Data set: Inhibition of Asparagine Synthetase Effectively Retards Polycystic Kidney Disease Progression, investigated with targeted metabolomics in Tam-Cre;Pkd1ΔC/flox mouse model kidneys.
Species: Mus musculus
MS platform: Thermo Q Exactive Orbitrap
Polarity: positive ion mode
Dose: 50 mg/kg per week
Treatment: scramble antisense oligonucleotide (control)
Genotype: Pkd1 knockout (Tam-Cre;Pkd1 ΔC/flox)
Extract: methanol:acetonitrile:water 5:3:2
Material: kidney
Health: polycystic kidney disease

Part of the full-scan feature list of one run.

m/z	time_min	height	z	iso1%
595.920	2.28	1.0e5	2	85
68.993	2.28	7.9e4	-	-
738.507	2.28	7.3e4	-	-
136.022	2.28	6.3e4	-	-
206.096	2.28	4.0e5	-	-
515.366	2.28	2.0e5	2	60
696.467	2.28	1.4e5	3	84
609.380	2.28	1.4e5	-	-
517.844	2.28	7.9e4	-	-
74.060	2.29	5.3e5	-	-
493.353	2.29	2.9e5	2	42
587.366	2.29	1.8e5	2	60
495.831	2.29	1.5e5	-	-
711.143	2.29	1.3e5	3	65
682.460	2.29	6.4e4	-	-
115.050	2.29	4.3e5	-	-
565.353	2.29	2.2e5	2	51
593.442	2.29	2.2e5	2	70
652.441	2.29	1.7e5	3	72
205.017	2.29	1.6e5	-	-
91.054	2.29	1.6e5	-	-
473.818	2.29	1.6e5	2	79
567.831	2.29	1.1e5	-	-
668.768	2.29	8.9e4	-	-
726.153	2.29	7.5e4	-	-
698.119	2.29	6.2e4	-	-
195.123	2.29	6.0e4	-	-
95.061	2.29	4.9e5	-	-
136.087	2.29	3.2e5	-	-
471.340	2.29	2.9e5	2	60
251.128	2.29	1.7e5	-	-
682.126	2.29	1.2e5	-	-
101.108	2.29	1.2e5	-	-
667.116	2.29	1.2e5	3	96
545.818	2.29	1.1e5	-	-
114.103	2.29	9.9e4	-	-
321.264	2.29	9.7e4	-	-
111.075	2.29	9.0e4	-	-
654.093	2.29	8.4e4	3	105
669.437	2.29	6.2e4	-	-
449.327	2.30	3.9e5	2	47
543.340	2.30	2.7e5	2	71
451.805	2.30	2.3e5	2	50
521.327	2.30	1.5e5	2	77
523.805	2.30	1.3e5	-	-
638.100	2.30	1.3e5	-	-
315.195	2.30	8.5e4	-	-
429.791	2.30	2.0e5	2	45
427.314	2.30	1.7e5	2	39
255.232	2.30	1.5e5	-	-
836.594	2.30	9.6e4	-	-
639.418	2.30	8.2e4	3	104
573.907	2.31	1.3e5	-	-
501.791	2.31	1.2e5	-	-
558.421	2.31	9.4e4	-	-
539.366	2.31	9.0e4	-	-
624.742	2.31	8.3e4	3	125
327.214	2.31	7.5e4	-	-
638.434	2.31	6.4e4	-	-
111.522	2.31	1.7e5	-	-
792.569	2.31	1.6e5	-	-
623.090	2.31	1.5e5	3	115
637.766	2.31	1.4e5	-	-
519.831	2.31	1.3e5	-	-
618.666	2.31	9.7e4	-	-
407.779	2.31	8.1e4	-	-
609.325	2.31	6.8e4	-	-
610.066	2.31	6.5e4	3	137
517.353	2.32	2.7e5	2	42
748.543	2.32	2.1e5	1	42
514.395	2.32	1.1e5	-	-
892.542	2.32	9.8e4	-	-
854.547	2.32	7.7e4	-	-
753.497	2.32	7.4e4	-	-
648.396	2.32	7.3e4	-	-
495.340	2.32	4.7e5	2	54
704.516	2.32	4.0e5	1	37
571.429	2.32	2.3e5	2	80
810.521	2.32	1.8e5	-	-
596.652	2.32	1.4e5	-	-
470.369	2.32	1.4e5	-	-
608.415	2.32	1.3e5	3	77
597.891	2.32	1.2e5	-	-
593.739	2.32	1.1e5	-	-
579.064	2.32	1.0e5	-	-
580.715	2.32	9.2e4	-	-
586.885	2.32	9.0e4	-	-
608.898	2.32	8.7e4	-	-
815.476	2.32	8.3e4	-	-
595.725	2.32	7.5e4	-	-
149.095	2.32	7.1e4	-	-
607.910	2.32	6.1e4	-	-
604.370	2.32	6.0e4	-	-
473.327	2.33	6.8e5	2	43
95.061	2.33	5.4e5	-	-
475.805	2.33	4.1e5	2	49
766.495	2.33	3.6e5	1	46
100.063	2.33	3.6e5	-	-
85.040	2.33	2.6e5	-	-
432.199	2.33	2.2e5	-	-
